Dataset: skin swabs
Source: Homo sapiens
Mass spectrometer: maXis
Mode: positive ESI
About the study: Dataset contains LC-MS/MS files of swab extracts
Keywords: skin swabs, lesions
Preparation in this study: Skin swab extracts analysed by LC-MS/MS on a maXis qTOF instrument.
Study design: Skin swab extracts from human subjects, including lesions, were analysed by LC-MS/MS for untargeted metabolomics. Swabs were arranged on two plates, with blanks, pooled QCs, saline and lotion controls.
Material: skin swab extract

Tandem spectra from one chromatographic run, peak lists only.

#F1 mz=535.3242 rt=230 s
intense, over 50%: 89.059	133.083	177.110	221.135
moderate, 10 to 50%: 102.061	103.064	109.055	113.058	117.090	120.079	124.077	131.066	146.092	166.838	168.108	175.091	195.125	199.126	210.104	218.140	219.119	221.169	228.121	243.149	251.121	265.163	283.174	291.190	309.187	315.205	318.127	353.219	371.218	459.255	484.690	532.343

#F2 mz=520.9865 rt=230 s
intense, over 50%: 133.084	289.134
moderate, 10 to 50%: 87.040	89.060	103.036	131.071	168.098	177.101	192.855	222.108	224.948	234.106	254.148	288.202	305.177	309.185	317.126	340.182	347.238	374.156	380.252	393.207	395.238	429.173	431.103	440.339	447.759	455.268	460.310	473.190	475.299	499.229	511.186	514.297	519.319

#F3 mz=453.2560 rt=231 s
intense, over 50%: 133.083	193.046	237.073	451.280
moderate, 10 to 50%: 103.076	116.042	139.045	141.078	149.025	161.118	166.085	189.110	194.047	210.853	215.050	217.127	225.055	228.122	232.122	238.080	261.138	283.065	295.171	309.147	311.205	327.208	332.192	335.186	336.128	365.969	373.059	385.140	393.206	415.276	438.215	451.313

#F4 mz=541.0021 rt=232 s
intense, over 50%: 133.084
moderate, 10 to 50%: 89.042	89.055	91.072	103.035	103.073	130.087	141.063	146.095	149.127	162.067	162.094	163.109	175.097	177.106	182.073	199.127	205.142	209.108	221.133	234.133	235.105	245.102	285.183	309.184	321.141	347.746	353.200	356.140	424.198	479.295	482.275	498.493	503.265	504.312	508.274

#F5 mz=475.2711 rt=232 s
intense, over 50%: 193.050
moderate, 10 to 50%: 133.084	177.117	194.052	195.063	237.076	238.080	281.101	284.126	421.264	466.753	467.356
faint, up to 10%: 85.069	89.055	102.064	134.082	149.021	149.053	158.078	161.130	189.042	193.020	205.144	245.096	260.132	289.100	325.121	414.304	457.320	458.316	459.275	467.276	472.351	473.116

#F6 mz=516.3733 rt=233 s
intense, over 50%: 133.083	499.343
moderate, 10 to 50%: 89.053	101.060	104.077	117.088	161.116	191.129	196.086	207.113	219.116	221.137	223.133	256.196	259.111	262.120	265.193	279.168	283.192	289.108	305.206	333.187	339.232	421.216	458.200	459.729	464.232	475.232	491.239	500.250	500.322	500.352	504.764	505.730	514.260	514.320

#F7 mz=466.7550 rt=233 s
intense, over 50%: 193.046
moderate, 10 to 50%: 89.061	131.069	139.057	144.073	149.022	156.075	158.106	161.077	168.889	176.101	177.107	188.099	193.011	194.051	237.074	261.259	307.219	308.092	325.141	361.156	369.156	408.210	419.175	429.189	447.235	460.751	465.254
faint, up to 10%: 117.090	185.095	193.122	218.076	240.112	261.143	278.157	449.267

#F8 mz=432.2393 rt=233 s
intense, over 50%: 432.245
moderate, 10 to 50%: 106.995	113.062	115.094	134.964	135.082	155.096	164.136	179.122	212.130	224.091	226.105	228.118	230.121	240.109	242.211	251.113	258.114	283.164	288.093	292.135	304.111	311.221	333.195	395.184	396.238	400.154	408.883	413.206	414.229	415.249	428.235
faint, up to 10%: 87.041	293.210	297.144	305.114

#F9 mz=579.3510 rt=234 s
intense, over 50%: 89.058	133.082	177.109
moderate, 10 to 50%: 131.065	134.086	155.098	159.097	181.069	190.118	199.124	219.117	221.129	243.152	289.063	309.188	397.249	478.297	545.324	564.590	577.306	579.344
faint, up to 10%: 103.036	117.088	147.062	163.072	166.087	178.110	186.116	239.134	280.160	371.148	441.264	507.262	529.302	563.076	571.843

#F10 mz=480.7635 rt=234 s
intense, over 50%: 193.048
moderate, 10 to 50%: 89.059	102.065	123.114	131.066	133.085	134.086	135.089	175.073	177.102	194.051	195.053	199.088	200.105	233.064	237.074	238.097	239.125	253.128	277.109	287.140	294.254	341.064	353.067	359.161	418.142	461.276	465.263	478.336	479.216
faint, up to 10%: 121.036	196.125	219.137	281.094	444.235	463.276

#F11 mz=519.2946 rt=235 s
intense, over 50%: 193.048
moderate, 10 to 50%: 237.074	510.779	519.297
faint, up to 10%: 89.059	117.091	124.080	129.089	133.083	149.025	150.038	177.111	191.061	194.050	195.115	221.082	228.115	238.075	239.148	243.153	247.135	265.163	281.104	307.276	315.100	321.151	328.212	337.099	350.670	367.098	387.170	499.336	502.270	511.291	513.270	517.195

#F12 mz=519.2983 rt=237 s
intense, over 50%: 193.047
moderate, 10 to 50%: 89.057	103.074	117.087	133.083	147.099	166.086	194.050	209.127	235.796	237.076	243.130	255.061	261.098	262.105	273.153	297.178	310.942	369.185	370.207	383.703	398.162	408.183	418.243	419.253	483.257	511.779
faint, up to 10%: 149.020	238.082	291.205	293.112	325.118	328.146	394.176	503.282

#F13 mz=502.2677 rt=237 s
intense, over 50%: 89.057	133.086	193.047	237.078
moderate, 10 to 50%: 90.064	124.065	134.071	147.116	165.046	165.086	188.105	221.132	233.174	250.795	271.171	282.114	284.148	322.166	325.127	347.162	350.160	373.149	373.185	394.690	395.191	411.252	441.239	452.737	456.068	458.237	491.728	500.296

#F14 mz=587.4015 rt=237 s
intense, over 50%: 87.041	103.074	133.085	189.111	578.305	584.317
moderate, 10 to 50%: 103.038	115.072	152.028	162.125	177.110	177.127	187.102	205.142	208.090	224.073	243.125	263.186	284.136	294.200	309.199	321.220	331.175	365.254	369.102	374.761	382.175	413.288	453.184	453.231	464.207	525.280	530.002	536.261	575.748	585.319

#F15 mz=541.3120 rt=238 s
intense, over 50%: 133.085	193.049
moderate, 10 to 50%: 89.057	113.059	149.028	175.036	177.110	217.141	235.145	237.070	240.092	281.104	309.187	311.217	325.124	443.191	455.276	483.201	497.200	498.493	523.740	532.794	533.953	538.296	538.323
faint, up to 10%: 91.068	195.123	304.062	305.683	368.271	409.228	467.330	482.239	501.437	533.305	535.745

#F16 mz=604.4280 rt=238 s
intense, over 50%: 604.424
moderate, 10 to 50%: 86.093	89.056	102.061	103.085	107.046	117.092	120.079	124.079	147.102	177.114	198.086	204.076	216.093	235.150	255.050	268.141	273.158	274.186	310.201	324.195	351.194	365.255	373.198	380.156	382.031	391.244	453.317	557.341	561.883	586.132	587.391	588.409	589.426	596.868	602.392

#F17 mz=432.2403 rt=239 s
intense, over 50%: 228.119	311.218
moderate, 10 to 50%: 80.946	121.040	139.106	140.115	147.113	155.103	168.154	173.117	179.108	190.133	196.132	197.010	206.142	212.108	228.909	237.145	246.131	283.122	284.024	293.209	294.211	295.051	311.170	312.215	313.221	316.152	319.175	348.836	352.186	369.170	371.179	372.247	395.242	397.194

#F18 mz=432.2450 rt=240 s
intense, over 50%: 311.224	432.243
moderate, 10 to 50%: 91.055	133.089	139.109	167.140	173.117	173.143	175.149	177.104	211.141	228.118	229.122	232.121	233.117	265.096	272.147	295.062	296.173	312.223	351.154	355.225	366.867	375.014	376.059	384.313	395.037	397.194	397.270	413.224	413.258	413.298	414.253	415.252	416.225	430.245

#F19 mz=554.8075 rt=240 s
intense, over 50%: 133.084	193.047
moderate, 10 to 50%: 102.069	103.075	124.036	149.036	161.094	165.063	167.064	177.106	178.113	184.079	194.044	196.076	205.051	237.076	251.180	254.138	262.991	281.101	284.990	285.102	299.130	302.130	310.016	325.133	327.198	337.246	353.192	383.302	427.266	529.779	535.323	546.305	551.329	552.585

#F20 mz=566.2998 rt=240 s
intense, over 50%: 193.048
moderate, 10 to 50%: 89.059	133.083	177.112	237.071
faint, up to 10%: 85.028	111.041	141.071	146.092	157.091	177.057	179.109	194.056	197.112	206.131	215.083	217.103	239.148	277.162	281.098	295.196	302.681	325.122	325.152	327.932	364.094	369.126	374.958	392.174	405.202	457.186	483.757	523.809	563.332	563.834	564.315

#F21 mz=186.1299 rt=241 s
intense, over 50%: 127.094	163.111	186.127
moderate, 10 to 50%: 95.010	99.061	101.939	130.959	145.102	164.121	168.116	181.123

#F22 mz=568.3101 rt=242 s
intense, over 50%: 133.085	193.049	237.070	325.131
moderate, 10 to 50%: 171.071	177.050	186.118	187.021	194.030	216.025	221.129	238.077	247.121	255.081	266.075	281.106	284.162	302.684	317.034	318.214	350.169	353.220	364.204	366.190	372.451	394.190	442.227	473.266	482.244	505.829	516.779	551.335	565.304	565.362	565.759	568.312

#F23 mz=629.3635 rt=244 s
intense, over 50%: 133.082	193.048	237.072	629.357
moderate, 10 to 50%: 89.047	146.091	149.030	161.109	175.090	177.110	178.114	191.100	215.144	219.121	221.142	239.153	259.078	265.165	278.186	300.177	325.222	325.675	326.132	328.146	355.226	363.212	490.256	547.316	595.097	620.843	623.813	627.346
faint, up to 10%: 177.092	282.960	292.155	550.148

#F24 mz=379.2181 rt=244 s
intense, over 50%: 379.223
moderate, 10 to 50%: 135.114	139.047	147.100	163.110	177.107	212.844	217.141	245.147	261.146	282.138	283.061	308.203	314.827	315.157	342.105	345.187	363.244	377.186	377.219
faint, up to 10%: 210.881

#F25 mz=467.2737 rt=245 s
intense, over 50%: 467.272
moderate, 10 to 50%: 87.041	88.082	127.076	131.064	132.102	133.083	156.112	163.071	177.108	213.142	215.108	244.098	261.126	265.174	280.917	324.217	397.180	399.678	449.270	450.266	451.201
faint, up to 10%: 106.046	133.066	139.045	139.109	277.101	290.696	293.212	342.064	352.143	397.254	407.205	448.148	449.158	465.260

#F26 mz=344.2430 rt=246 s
intense, over 50%: 125.093	139.115	326.238	344.240
moderate, 10 to 50%: 87.041	155.142	172.085	186.141	188.092	189.113	189.162	205.183	211.147	217.118	225.112	225.126	228.120	235.165	240.161	241.170	242.134	251.202	252.197	255.199	257.120	258.159	260.107	281.230	283.159	286.234	289.175	308.117	325.140	326.126	327.265	342.189

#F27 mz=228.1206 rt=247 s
intense, over 50%: 90.973	114.963	121.094	124.975	133.095	141.954	147.113	159.970	173.093	183.136	210.028
moderate, 10 to 50%: 125.049

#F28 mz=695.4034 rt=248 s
intense, over 50%: 193.047
moderate, 10 to 50%: 133.084	149.018	151.075	173.078	191.092	194.047	223.130	237.070	238.072	263.119	265.171	266.130	281.101	306.149	325.138	326.120	329.872	334.074	349.214	366.153	366.264	367.161	372.166	387.162	391.165	400.141	406.231	428.239	441.043	557.670	569.814	663.489	686.377	686.908	695.395

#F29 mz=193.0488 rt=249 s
intense, over 50%: 193.045
moderate, 10 to 50%: 149.026	167.137
faint, up to 10%: 147.120

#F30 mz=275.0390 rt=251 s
intense, over 50%: 158.975
moderate, 10 to 50%: 95.083	107.095	117.996	129.065	130.081	153.086	159.983	160.970	183.168	211.113	233.060	255.289	267.160
faint, up to 10%: 163.211	259.129

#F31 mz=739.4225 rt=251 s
intense, over 50%: 193.047	739.432
moderate, 10 to 50%: 133.081	147.110	159.089	175.094	177.104	215.053	216.139	217.041	220.103	257.127	260.098	316.154	325.063	328.128	333.180	353.236	375.207	393.276	397.155	413.155	429.129	435.729	447.132	460.226	469.113	493.043	494.582	524.250	549.350	581.654	683.201	736.417	737.204	737.383

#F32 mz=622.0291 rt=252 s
intense, over 50%: 622.030
moderate, 10 to 50%: 133.086	177.108	393.969	539.998
faint, up to 10%: 103.038	103.073	113.060	118.093	145.089	181.055	188.105	189.042	206.982	221.146	228.111	228.907	255.027	291.938	295.154	331.175	339.159	351.194	412.234	445.077	475.999	476.990	479.087	481.992	518.296	527.138	558.014	585.372	606.232	619.334	619.440

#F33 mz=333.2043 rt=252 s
intense, over 50%: 269.187	333.201
moderate, 10 to 50%: 91.051	119.081	145.101	164.064	168.079	177.096	180.108	184.137	189.132	206.088	209.138	211.142	213.125	213.161	229.152	231.133	236.172	239.181	241.185	251.175	259.131	266.229	267.175	271.170	275.157	287.195	288.200	289.176	297.218	298.175	300.130	315.187	317.178	331.191

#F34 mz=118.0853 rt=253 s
intense, over 50%: 118.085
faint, up to 10%: 91.053

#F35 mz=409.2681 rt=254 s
intense, over 50%: 409.271
moderate, 10 to 50%: 101.059	123.056	141.065	166.034	199.066	205.175	265.141	318.932	389.329	392.261	407.199
faint, up to 10%: 142.055	147.096	161.114	161.130	219.096	247.172	253.184	278.146	279.067	318.168	331.178	351.026	366.194	369.202	373.163	389.230	391.260	391.341	393.222	407.272

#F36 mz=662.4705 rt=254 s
intense, over 50%: 662.469
moderate, 10 to 50%: 84.043	89.060	133.086	309.174	446.683	551.327
faint, up to 10%: 101.057	131.110	154.098	190.117	211.024	221.142	226.109	236.992	237.074	241.138	244.027	315.192	316.207	327.145	333.208	347.220	365.254	436.214	463.284	466.265	481.194	630.367	632.107	635.060	645.223	645.453	650.412	657.368	660.444

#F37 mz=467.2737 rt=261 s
intense, over 50%: 467.275
moderate, 10 to 50%: 103.077	175.103	177.113	229.116	239.144	251.158	270.148	277.086	295.197	321.088	354.168	410.196	450.266	465.263
faint, up to 10%: 152.063	157.063	171.116	196.030	219.136	256.222	275.126	303.149	305.205	306.218	349.215	353.178	378.220	431.248	432.296	435.281	449.245	449.277	449.301	450.332	453.167

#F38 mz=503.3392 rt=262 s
intense, over 50%: 503.334
moderate, 10 to 50%: 89.058	131.070	133.084	159.113	178.110	190.162	190.951	193.047	196.066	212.155	221.135	240.120	243.149	283.176	284.135	286.146	357.107	385.189	415.176	429.239	471.175	485.338	501.248
faint, up to 10%: 177.111	199.128	207.140	263.194	265.117	271.114	275.109	281.124	334.198	450.249	487.249	496.184

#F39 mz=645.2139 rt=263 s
intense, over 50%: 645.218
moderate, 10 to 50%: 133.086
faint, up to 10%: 95.048	97.037	135.081	138.054	166.087	177.121	181.153	193.036	237.062	238.065	240.081	241.143	265.166	265.217	285.141	304.035	337.109	339.176	351.191	371.161	387.105	389.207	411.173	441.278	442.172	460.239	507.131	533.255	542.316	546.984	568.796	583.295	626.845	642.488

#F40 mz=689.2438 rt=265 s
intense, over 50%: 689.239
moderate, 10 to 50%: 177.108
faint, up to 10%: 193.041	195.122	219.061	249.150	251.175	259.151	282.140	284.123	325.123	337.097	350.186	351.211	352.205	353.219	354.225	355.152	356.192	359.196	361.194	367.204	386.096	405.136	413.173	422.909	438.233	445.165	457.254	564.202	601.090	614.929	634.845	647.902	661.029	687.123
